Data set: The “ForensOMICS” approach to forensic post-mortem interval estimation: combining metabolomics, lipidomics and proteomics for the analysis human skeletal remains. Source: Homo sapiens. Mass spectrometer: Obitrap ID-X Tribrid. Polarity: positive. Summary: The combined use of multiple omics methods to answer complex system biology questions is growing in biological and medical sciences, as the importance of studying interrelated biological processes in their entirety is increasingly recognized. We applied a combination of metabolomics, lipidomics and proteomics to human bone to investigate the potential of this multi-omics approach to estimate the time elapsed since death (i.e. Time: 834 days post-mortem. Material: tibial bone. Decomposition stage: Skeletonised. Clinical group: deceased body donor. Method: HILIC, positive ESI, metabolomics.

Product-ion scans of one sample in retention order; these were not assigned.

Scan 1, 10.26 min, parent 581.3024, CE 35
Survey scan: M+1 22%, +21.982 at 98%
>50%: 173.457, 173.465, 581.302
20-50%: 99.586, 120.436, 141.408, 189.319, 324.783

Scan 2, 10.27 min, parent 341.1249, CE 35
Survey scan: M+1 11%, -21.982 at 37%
>50%: 277.126
20-50%: 250.103, 273.081, 341.125
5-20%: 68.100, 114.900, 137.919, 194.090, 206.029, 286.092

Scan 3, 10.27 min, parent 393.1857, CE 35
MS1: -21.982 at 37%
>50%: 393.184
5-20%: 76.970, 108.862, 132.865, 140.852, 198.940, 230.275

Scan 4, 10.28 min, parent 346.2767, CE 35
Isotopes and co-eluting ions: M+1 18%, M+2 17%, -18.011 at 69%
>50%: 75.026, 93.036, 117.072, 304.229
20-50%: 61.923, 64.006, 70.923, 77.930, 93.109, 147.898, 194.773, 250.107

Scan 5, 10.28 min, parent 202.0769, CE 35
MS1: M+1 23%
>50%: 202.077
5-20%: 102.091
<5%: 56.004, 60.045, 178.878, 184.212

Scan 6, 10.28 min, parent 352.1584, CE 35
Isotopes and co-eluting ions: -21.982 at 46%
>50%: 352.158
20-50%: 202.023, 217.146
5-20%: 121.858

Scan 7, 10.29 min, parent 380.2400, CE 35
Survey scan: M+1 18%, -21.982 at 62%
>50%: 380.240
20-50%: 70.065
5-20%: 126.848, 172.071, 177.160, 187.771, 222.789, 242.123, 320.709

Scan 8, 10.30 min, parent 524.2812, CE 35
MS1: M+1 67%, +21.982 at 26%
>50%: 524.282
20-50%: 70.065, 89.059, 127.086, 133.086, 326.202

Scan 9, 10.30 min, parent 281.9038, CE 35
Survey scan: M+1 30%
>50%: 90.976, 243.174
20-50%: 62.970, 87.044, 92.869, 164.147, 251.256, 255.058

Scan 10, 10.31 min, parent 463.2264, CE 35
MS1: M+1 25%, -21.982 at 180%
>50%: 463.227
5-20%: 160.993, 280.898, 363.748

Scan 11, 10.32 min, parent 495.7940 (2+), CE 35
>50%: 173.463
20-50%: 431.200, 626.693, 666.403
5-20%: 103.821, 110.074, 113.813, 114.764, 119.848, 120.948, 125.336, 125.354, 158.317, 161.444, 164.289, 168.677, 169.133, 200.778, 205.434, 251.457, 274.778, 293.826, 302.890, 304.721, 380.307, 394.059, 405.252, 412.455, 517.131, 724.028

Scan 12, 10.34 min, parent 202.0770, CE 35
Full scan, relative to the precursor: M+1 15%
>50%: 202.077
20-50%: 173.460
<5%: 55.463, 56.078, 57.607, 61.590, 63.648, 73.417, 155.573

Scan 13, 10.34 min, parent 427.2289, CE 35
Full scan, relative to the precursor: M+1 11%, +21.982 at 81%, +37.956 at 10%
>50%: 70.065
20-50%: 79.067, 86.060, 162.173, 178.931

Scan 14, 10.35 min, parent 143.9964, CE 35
>50%: 55.024, 55.025, 87.931, 92.988, 96.966, 98.096, 116.971

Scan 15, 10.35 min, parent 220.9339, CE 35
>50%: 90.976, 173.457
20-50%: 173.466
5-20%: 53.886, 64.574, 65.401, 71.080, 84.375, 99.074, 108.469, 124.429

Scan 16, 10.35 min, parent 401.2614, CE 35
>50%: 89.059, 115.086, 328.267
20-50%: 70.064, 147.096, 152.048, 169.112

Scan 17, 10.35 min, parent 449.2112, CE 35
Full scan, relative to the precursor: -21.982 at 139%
>50%: 449.211
5-20%: 70.362, 108.054, 167.561, 167.702, 173.459, 394.177

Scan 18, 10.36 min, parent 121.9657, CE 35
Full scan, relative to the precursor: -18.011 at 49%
>50%: 80.111, 93.057, 94.065, 103.983

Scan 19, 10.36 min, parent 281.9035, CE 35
>50%: 90.976, 130.014, 140.114, 269.325

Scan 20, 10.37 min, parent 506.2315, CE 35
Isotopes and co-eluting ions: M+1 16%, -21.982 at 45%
>50%: 506.232
5-20%: 412.971, 435.191, 448.118, 476.222
<5%: 95.954, 105.142, 152.064, 170.071, 243.244, 279.825, 497.888

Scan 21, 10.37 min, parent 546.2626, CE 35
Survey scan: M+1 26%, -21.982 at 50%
>50%: 546.262
5-20%: 361.184, 447.195
<5%: 142.850, 212.887, 300.866, 385.248, 447.731, 504.909

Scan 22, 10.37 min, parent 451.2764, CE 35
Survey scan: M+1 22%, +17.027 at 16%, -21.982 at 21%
>50%: 70.065, 451.277
20-50%: 102.862, 112.086, 179.989, 203.198, 323.337
5-20%: 165.866, 394.004

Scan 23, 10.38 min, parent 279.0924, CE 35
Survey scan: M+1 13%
>50%: 64.984, 135.958, 186.086, 194.089, 197.839, 208.107
20-50%: 79.055, 90.984, 101.119, 243.980, 264.951

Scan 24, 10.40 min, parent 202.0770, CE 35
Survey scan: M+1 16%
>50%: 202.077
<5%: 52.970, 108.967, 177.911, 186.994, 190.008, 192.088

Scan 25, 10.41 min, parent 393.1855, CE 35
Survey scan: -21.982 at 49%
>50%: 393.185
5-20%: 73.965, 260.307, 348.163, 391.082

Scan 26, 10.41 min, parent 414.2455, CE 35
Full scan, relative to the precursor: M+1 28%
>50%: 414.245
20-50%: 70.065, 269.159, 271.153
5-20%: 66.968, 68.014, 102.094, 102.111, 353.364, 366.438

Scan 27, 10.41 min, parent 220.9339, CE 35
>50%: 90.976
20-50%: 53.037, 62.051, 65.010, 88.911

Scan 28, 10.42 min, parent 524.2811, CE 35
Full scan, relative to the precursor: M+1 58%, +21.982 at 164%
>50%: 89.059, 129.101, 133.085, 339.201
20-50%: 70.065, 78.061, 132.835, 157.987, 213.886, 234.055, 261.235, 263.889, 269.239, 278.932

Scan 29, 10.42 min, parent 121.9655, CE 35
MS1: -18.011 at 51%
>50%: 76.931, 89.034, 112.066, 119.886

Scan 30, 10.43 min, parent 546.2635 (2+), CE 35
>50%: 546.262
5-20%: 173.463
<5%: 104.582, 115.796, 117.152, 122.958, 123.212, 139.050, 147.215, 156.315, 201.943, 216.532, 227.048, 228.531, 277.244, 281.579, 281.955, 646.508
